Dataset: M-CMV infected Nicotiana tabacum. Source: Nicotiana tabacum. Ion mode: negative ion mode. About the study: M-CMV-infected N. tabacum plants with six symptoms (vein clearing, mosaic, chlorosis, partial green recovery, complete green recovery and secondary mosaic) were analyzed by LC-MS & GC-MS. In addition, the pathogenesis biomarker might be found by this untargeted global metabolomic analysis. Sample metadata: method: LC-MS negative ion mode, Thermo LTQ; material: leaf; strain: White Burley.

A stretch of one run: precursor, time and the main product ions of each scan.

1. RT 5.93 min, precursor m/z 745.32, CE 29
249.14,"456"
253.17,"13"
277.12,"1000"
485.08,"61"
507.31,"193"
508.25,"45"
509.41,"11"
513.20,"95"
655.82,"23"
743.72,"85"

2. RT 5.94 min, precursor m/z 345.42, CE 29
313.30,"1000"
314.23,"229"
327.30,"11"
331.32,"334"
332.31,"87"

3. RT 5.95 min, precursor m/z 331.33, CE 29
313.27,"1000"
314.29,"213"
331.39,"296"

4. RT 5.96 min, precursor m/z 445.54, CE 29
191.01,"116"
192.09,"13"
295.25,"53"
296.29,"11"
313.38,"1000"
314.46,"184"
331.24,"206"
332.23,"47"
415.30,"375"
416.44,"129"
427.35,"135"
428.50,"45"

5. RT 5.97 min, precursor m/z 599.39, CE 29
523.54,"38"
541.41,"1000"
557.53,"13"
563.53,"13"
581.44,"812"

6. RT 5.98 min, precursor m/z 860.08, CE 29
559.32,"124"
580.48,"77"
581.61,"156"
697.63,"162"
698.61,"217"
699.55,"260"
725.53,"757"
726.73,"259"
727.69,"386"
728.74,"192"
769.68,"562"
770.83,"298"
783.34,"119"
784.57,"1000"
796.59,"177"
797.73,"96"
798.64,"194"
841.59,"82"

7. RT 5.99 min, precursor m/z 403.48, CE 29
148.89,"92"
149.90,"14"
295.42,"10"
313.29,"716"
314.20,"164"
331.31,"175"
332.41,"39"
385.41,"21"
387.28,"1000"
388.29,"275"

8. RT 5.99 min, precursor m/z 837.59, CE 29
277.27,"10"
553.29,"15"
559.27,"1000"
560.37,"218"
577.38,"28"
703.73,"10"

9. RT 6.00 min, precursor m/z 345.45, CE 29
313.38,"1000"
314.35,"203"
327.42,"15"
331.29,"325"
332.22,"84"

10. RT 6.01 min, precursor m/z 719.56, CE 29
253.22,"21"
255.18,"63"
391.27,"26"
465.44,"11"
483.37,"1000"
484.37,"111"
627.66,"401"
628.67,"219"
629.68,"82"
701.67,"42"
702.73,"26"
703.76,"12"

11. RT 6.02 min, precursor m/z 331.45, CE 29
313.31,"1000"
314.33,"211"
331.25,"288"

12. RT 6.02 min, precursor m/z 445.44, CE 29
190.99,"124"
192.06,"21"
295.21,"52"
296.42,"11"
313.30,"1000"
314.29,"215"
331.23,"213"
332.26,"54"
415.40,"420"
416.42,"130"
427.35,"158"
428.38,"59"
